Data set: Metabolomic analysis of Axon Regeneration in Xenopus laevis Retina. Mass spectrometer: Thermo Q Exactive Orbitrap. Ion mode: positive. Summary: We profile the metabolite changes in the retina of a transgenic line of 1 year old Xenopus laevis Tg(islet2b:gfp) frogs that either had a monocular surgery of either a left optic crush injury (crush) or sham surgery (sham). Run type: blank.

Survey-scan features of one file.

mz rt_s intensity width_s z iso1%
74.097 295 4.8e7 5 - -
102.128 295 1.6e6 32 1 7
83.061 296 2.8e7 5 - -
95.061 296 6.1e6 4 - -
123.079 296 2.6e6 13 - -
83.061 297 3.4e7 5 - -
337.146 297 3.7e6 5 1 21
82.053 297 2.2e6 7 - -
130.159 297 1.1e6 41 - -
210.170 297 8.6e5 244 - -
256.299 297 3.2e5 9 - -
95.061 299 5.3e6 10 - -
74.097 300 4.1e7 9 - -
105.043 302 8.6e6 10 1 6
81.045 302 4.3e6 7 - -
74.097 304 4.4e7 5 - -
83.061 304 2.5e7 7 - -
203.223 304 1.7e7 7 1 0
105.043 304 1.3e7 4 1 4
144.982 304 4.9e6 13 - -
273.167 304 3.2e6 14 1 13
215.125 304 2.3e6 11 1 9
146.980 304 2.2e6 11 - -
204.226 304 1.8e6 7 1 5
265.144 304 1.4e6 4 1 11
217.104 304 6.5e5 14 - -
215.223 304 6.5e5 9 1 12
232.115 304 5.9e5 14 - -
213.109 304 3.8e5 12 1 13
179.035 304 3.4e5 8 - -
331.209 304 3.4e5 8 1 17
173.078 304 3.4e5 15 - -
319.163 305 1.0e6 8 1 15
305.148 305 4.4e5 8 1 11
83.061 306 1.4e7 4 - -
81.045 306 2.9e6 7 - -
95.061 306 2.5e6 7 - -
74.097 307 3.9e7 7 - -
105.043 307 9.0e6 7 - -
83.061 308 9.9e6 6 - -
95.061 308 3.2e6 5 - -
123.079 308 1.5e6 8 - -
90.977 308 1.0e6 6 - -
166.107 308 7.8e5 13 1 7
105.043 309 9.7e6 3 - -
144.982 309 5.0e6 4 1 5
132.003 309 7.6e5 9 - -
83.061 310 1.4e7 5 - -
102.128 310 1.2e6 4 - -
83.061 312 7.8e6 4 - -
87.092 312 3.4e5 6 - -
97.040 313 4.7e5 8 - -
74.097 314 1.1e7 2 - -
74.097 316 2.2e7 3 - -
144.982 317 2.0e6 5 - -
74.097 318 2.0e7 4 - -
105.043 318 7.5e6 7 1 4
158.964 320 6.3e5 7 1 2
301.075 320 3.4e5 7 1 19
74.097 321 2.4e7 4 1 0
203.223 321 2.0e7 6 1 10
273.167 321 3.4e6 7 1 12
265.144 321 2.8e6 4 1 10
75.100 321 1.1e6 6 - -
226.951 321 7.0e5 8 1 3
313.198 321 6.3e5 6 - -
215.223 321 6.3e5 5 1 12
217.104 321 6.1e5 6 1 8
129.139 321 4.2e5 5 1 5
331.208 321 3.9e5 6 1 16
255.156 321 3.8e5 7 - -
74.097 324 1.0e7 3 1 4
74.097 325 1.3e7 3 1 3
105.043 326 2.8e6 4 1 6
105.043 328 4.0e6 6 1 5
74.097 329 1.1e7 4 1 0
83.061 329 8.7e5 5 - -
113.108 329 7.1e5 4 1 7
75.100 329 4.5e5 7 - -
203.223 330 1.2e7 5 1 0
279.093 330 1.4e6 6 1 19
204.226 330 1.3e6 5 1 4
215.125 330 1.3e6 5 1 9
146.980 330 7.5e5 4 1 4
352.182 330 4.8e5 5 1 24
158.964 330 4.1e5 5 - -
215.223 330 4.1e5 5 1 10
232.115 330 4.0e5 6 - -
166.107 330 3.8e5 6 - -
217.104 330 3.4e5 5 1 8
210.133 330 3.3e5 5 1 8
130.159 330 3.3e5 5 1 7
113.108 331 6.4e5 5 1 7
319.163 331 3.7e5 5 1 12
74.097 333 4.1e6 4 - -
105.043 333 2.3e6 5 - -
74.097 337 5.3e6 3 - -
74.097 339 1.1e7 6 1 3
102.128 339 5.5e5 9 1 5
74.097 340 1.7e6 4 - -
105.043 341 3.2e6 8 - -
203.223 342 5.6e6 7 1 11
215.125 342 9.3e5 9 1 10
279.093 342 8.3e5 9 - -
319.163 342 3.9e5 7 1 12
215.223 342 3.5e5 9 1 13
144.982 343 4.7e5 9 - -
74.097 344 4.7e6 6 - -
74.097 348 2.6e6 3 - -
74.097 352 3.2e6 2 - -
215.125 352 6.9e5 5 - -
113.107 352 3.8e5 4 - -
74.097 356 2.3e6 3 1 10
74.097 357 5.2e6 3 1 5
273.167 357 2.9e6 11 1 13
284.331 357 9.7e5 11 - -
215.125 357 8.5e5 4 - -
313.198 357 7.7e5 14 1 16
113.107 357 5.1e5 6 1 7
352.182 357 5.0e5 10 1 24
331.208 357 4.8e5 14 1 16
337.146 358 4.7e5 7 1 21
74.097 359 3.6e6 4 1 6
105.043 359 1.2e6 4 1 5
74.097 360 2.5e6 2 - -
105.043 361 1.4e6 5 - -
74.097 362 3.2e6 4 - -
74.097 363 1.1e6 3 - -
74.097 366 4.0e6 2 1 5
284.331 367 7.4e5 9 1 20
215.125 367 4.7e5 3 1 11
74.097 368 2.6e6 4 1 7
105.043 368 6.1e5 4 - -
203.223 368 5.9e5 4 1 11
74.097 371 3.3e6 4 - -
105.043 372 1.1e6 5 1 4
74.097 373 2.2e6 5 1 1
74.097 376 1.8e6 3 1 1
273.167 377 1.5e6 10 - -
74.097 380 1.5e6 5 - -
105.043 381 1.4e6 5 1 4
74.097 384 1.8e6 2 - -
105.043 384 1.4e6 2 1 4
74.097 387 1.0e6 4 - -
273.167 389 1.4e6 11 - -
74.097 389 7.7e5 2 - -
105.043 389 3.6e5 3 1 12
74.097 399 3.8e5 3 - -
105.043 400 3.3e5 3 1 13
74.097 401 8.3e5 4 - -
273.167 432 3.8e5 5 1 13
273.167 438 4.7e5 3 1 14
74.097 441 3.5e5 5 - -
105.043 451 6.1e5 4 1 4
105.043 454 6.1e5 4 1 4
273.167 456 4.5e5 3 1 12
105.043 467 5.4e5 6 1 4
105.043 472 1.0e6 8 1 4
74.097 474 4.4e5 3 - -
273.167 476 5.5e5 11 - -
74.097 476 7.6e5 5 - -
273.167 526 3.5e5 3 1 12
273.167 537 3.5e5 3 1 12
273.167 543 3.4e5 4 1 12
105.043 557 4.5e5 3 - -
105.043 564 5.8e5 3 - -
74.097 564 3.6e5 3 - -
74.097 574 4.8e5 7 1 4
105.043 577 4.7e5 3 1 4
273.167 581 3.7e5 3 1 13
203.223 593 3.4e5 2 1 10
273.167 612 3.4e5 3 1 13
74.097 634 3.8e5 3 - -
273.167 635 3.6e5 6 1 12
74.097 638 3.3e5 3 1 4
74.097 647 4.6e5 5 1 4
273.167 651 4.0e5 3 1 12
273.167 656 4.9e5 3 1 12
273.167 659 3.3e5 3 1 13
273.167 664 4.5e5 2 1 13
273.167 678 5.5e5 3 1 12
273.167 690 5.2e5 4 1 14
273.167 696 6.6e5 3 - -
74.097 712 4.7e5 4 - -
74.097 714 5.9e5 3 - -
273.167 715 8.2e5 3 - -
279.093 715 5.3e5 7 1 20
352.182 715 3.5e5 7 1 24
273.167 719 9.0e5 3 1 14
279.093 719 8.7e5 3 1 19
284.331 719 5.4e5 3 - -
74.097 724 8.5e5 6 - -
74.097 726 1.5e6 5 1 6
104.107 726 3.7e5 4 1 6
113.108 726 3.5e5 8 - -
74.097 726 5.4e5 6 - -
273.167 733 1.3e6 6 1 13
284.331 733 8.7e5 6 1 20
352.182 733 7.0e5 16 1 23
263.088 733 5.1e5 6 1 19
313.198 733 3.9e5 6 1 16
113.107 733 3.5e5 6 - -
279.093 734 1.2e6 6 1 20
324.151 734 4.4e5 13 1 22
144.982 734 4.4e5 5 - -
74.097 736 1.5e6 4 - -
104.107 736 3.9e5 5 - -
105.043 740 1.4e6 3 1 4
74.097 740 9.2e5 5 1 12
113.108 740 4.0e5 4 1 7
74.097 741 2.7e6 4 1 4
104.107 741 7.6e5 3 1 5
74.097 744 8.8e5 5 1 5
74.097 746 1.2e6 3 1 4
113.108 751 3.8e5 3 - -
144.982 754 3.3e5 6 1 7
273.167 755 1.2e6 5 - -
324.151 755 5.5e5 11 - -
74.097 757 8.6e5 4 1 12
215.125 760 3.3e5 5 1 9
279.093 761 1.5e6 6 1 19
273.167 761 1.3e6 5 1 12
284.331 761 1.1e6 5 1 20
352.182 761 9.0e5 5 1 25
263.088 761 8.3e5 5 1 19
277.114 761 4.2e5 5 1 19
353.145 761 4.0e5 5 1 23
313.198 761 3.7e5 5 1 17
74.097 762 9.0e5 6 - -
279.093 770 9.2e5 7 1 20
273.167 770 9.1e5 6 1 12
284.331 770 7.3e5 7 - -
352.182 770 7.3e5 6 1 24
324.151 770 3.9e5 6 1 20
313.198 775 6.3e5 6 1 17
74.097 775 4.3e5 7 - -
144.982 776 5.3e5 7 - -
215.125 776 3.9e5 6 1 10
279.093 777 2.2e6 6 1 19
273.167 777 2.1e6 6 1 14
284.331 777 1.6e6 6 1 20
263.088 777 1.4e6 6 1 19
352.182 777 1.3e6 6 1 23
324.151 777 7.4e5 6 1 21
277.114 777 7.0e5 6 1 21
353.145 777 5.7e5 6 1 28
113.107 777 4.8e5 6 1 7
331.208 777 4.2e5 6 1 17
279.084 777 4.2e5 6 1 17
337.146 777 3.4e5 6 1 20
279.093 781 1.5e6 3 1 19
273.167 781 1.4e6 3 1 12
284.331 781 1.2e6 4 1 19
353.145 781 4.4e5 4 1 27
313.198 781 3.8e5 3 1 16
215.125 781 3.2e5 3 1 10
273.167 787 1.4e6 4 1 13
284.331 787 1.4e6 4 1 19
263.088 787 9.7e5 8 1 19
277.114 787 5.1e5 8 1 20
113.107 787 4.3e5 3 1 6
102.128 787 3.9e5 3 1 7
313.198 787 3.6e5 4 1 15
279.093 788 1.3e6 6 - -
352.182 788 1.0e6 4 1 23
324.151 788 6.0e5 4 1 23
353.145 788 4.4e5 8 - -
144.982 788 4.0e5 4 - -
74.097 791 4.0e6 4 1 4
102.128 791 3.5e5 4 - -
284.331 796 8.9e5 6 - -
263.088 796 8.3e5 4 - -
144.982 796 6.2e5 9 - -
74.097 798 1.2e6 4 1 4
74.097 804 2.1e6 4 1 4
273.167 804 1.6e6 4 1 13
284.331 804 1.3e6 4 1 20
263.088 804 1.1e6 4 1 19
353.145 804 4.8e5 4 - -
144.982 804 3.8e5 5 - -
313.198 804 3.7e5 4 1 16
331.208 804 3.3e5 4 1 18
273.167 809 1.7e6 4 1 13
284.331 809 1.3e6 4 1 20
263.089 809 1.2e6 4 1 18
74.097 809 8.5e5 8 - -
277.114 809 6.4e5 4 1 18
279.084 809 3.9e5 4 1 18
313.198 809 3.8e5 4 1 17
331.209 809 3.5e5 5 1 17
144.982 814 6.8e5 12 - -
279.093 815 2.8e6 5 1 19
273.167 815 2.0e6 5 1 12
352.182 815 1.7e6 4 1 24
284.331 815 1.6e6 5 1 20
263.088 815 1.6e6 4 1 19
324.151 815 1.0e6 4 1 21
277.114 815 7.6e5 4 1 22
353.145 815 6.5e5 5 1 26
215.125 815 4.8e5 6 1 10
279.084 815 4.7e5 4 1 20
313.198 815 4.3e5 5 1 17
331.209 815 4.2e5 4 1 16
113.108 815 3.2e5 4 1 7
74.097 823 2.0e6 3 1 5
144.982 825 5.7e5 4 - -
74.097 827 1.3e6 4 - -
279.093 832 2.9e6 4 1 19
273.167 832 1.8e6 4 1 13
352.182 832 1.7e6 5 1 24
263.088 832 1.3e6 4 1 18
284.331 832 1.2e6 4 1 20
324.151 832 9.5e5 5 1 20
144.982 832 7.6e5 5 - -
277.114 832 6.5e5 4 1 19
279.084 832 4.0e5 4 1 17
215.125 832 3.8e5 5 - -
146.980 832 3.4e5 6 1 4
74.097 833 1.4e6 7 - -
104.107 833 5.0e5 8 - -
279.093 841 3.9e6 3 1 20
273.167 841 2.6e6 3 1 13
352.182 841 2.4e6 3 1 24
263.088 841 1.9e6 3 1 19
284.331 841 1.5e6 3 1 20
324.151 841 1.3e6 3 1 22
277.114 841 8.9e5 3 1 20
279.084 841 5.9e5 3 1 17
215.125 841 4.6e5 8 - -
301.075 841 4.4e5 3 1 18
113.108 841 4.2e5 3 1 8
74.097 841 1.1e6 4 - -
74.097 843 1.3e6 4 1 9
74.097 845 2.7e6 4 1 4
104.107 845 1.3e6 5 1 5
144.982 846 5.4e5 3 - -
279.093 851 3.8e6 9 1 19
273.167 851 2.0e6 5 - -
263.089 851 1.5e6 8 - -
277.114 851 6.7e5 9 1 22
313.198 851 5.3e5 5 - -
104.107 851 5.0e5 3 - -
215.125 851 4.8e5 6 - -
284.331 852 1.1e6 9 1 20
105.043 852 9.4e5 4 - -
113.108 852 5.9e5 9 - -
102.128 852 5.4e5 4 1 6
301.075 852 4.1e5 9 1 20
102.092 852 3.3e5 4 - -
86.097 852 3.2e5 4 - -
74.097 856 4.1e6 5 1 5
105.043 856 9.4e5 6 1 6
102.128 857 4.3e5 6 - -
113.108 860 3.5e5 3 - -
263.089 860 1.2e6 4 - -
284.331 860 7.8e5 3 - -
277.114 860 5.1e5 3 - -
313.198 860 4.4e5 7 - -
74.097 864 4.9e6 6 1 4
352.182 864 3.2e6 8 1 24
273.167 864 2.8e6 8 - -
324.151 864 1.7e6 8 1 22
105.043 864 1.2e6 5 1 4
557.179 864 4.7e5 13 1 37
264.092 866 3.7e5 13 1 9
301.075 869 6.5e5 13 1 18
217.104 869 3.4e5 13 - -
279.093 872 4.6e6 13 - -
273.167 872 2.5e6 6 1 14
215.125 872 5.6e5 13 1 8
127.123 872 3.2e5 13 - -
74.097 874 3.7e6 3 - -
105.043 874 7.6e5 4 1 4
324.151 881 1.4e6 5 - -
113.108 881 1.2e6 10 - -
301.075 881 4.6e5 5 1 18
74.097 883 5.5e6 4 1 5
105.043 883 8.1e5 4 - -
86.097 883 3.5e5 4 - -
74.097 885 1.2e6 3 - -
74.097 889 2.9e6 4 - -
113.107 889 1.8e6 4 - -
127.123 889 3.8e5 10 - -
273.167 892 2.7e6 6 - -
263.088 892 1.8e6 9 - -
113.107 892 1.6e6 5 - -
104.107 892 9.6e5 5 - -
301.074 892 5.8e5 5 1 18
279.084 892 5.4e5 10 1 16
217.104 892 3.5e5 6 - -
74.097 892 3.0e6 6 1 10
74.097 894 6.3e6 3 1 5
105.043 894 6.6e5 7 - -
102.128 894 6.6e5 7 - -
86.097 894 3.7e5 4 - -
102.092 894 3.5e5 4 - -
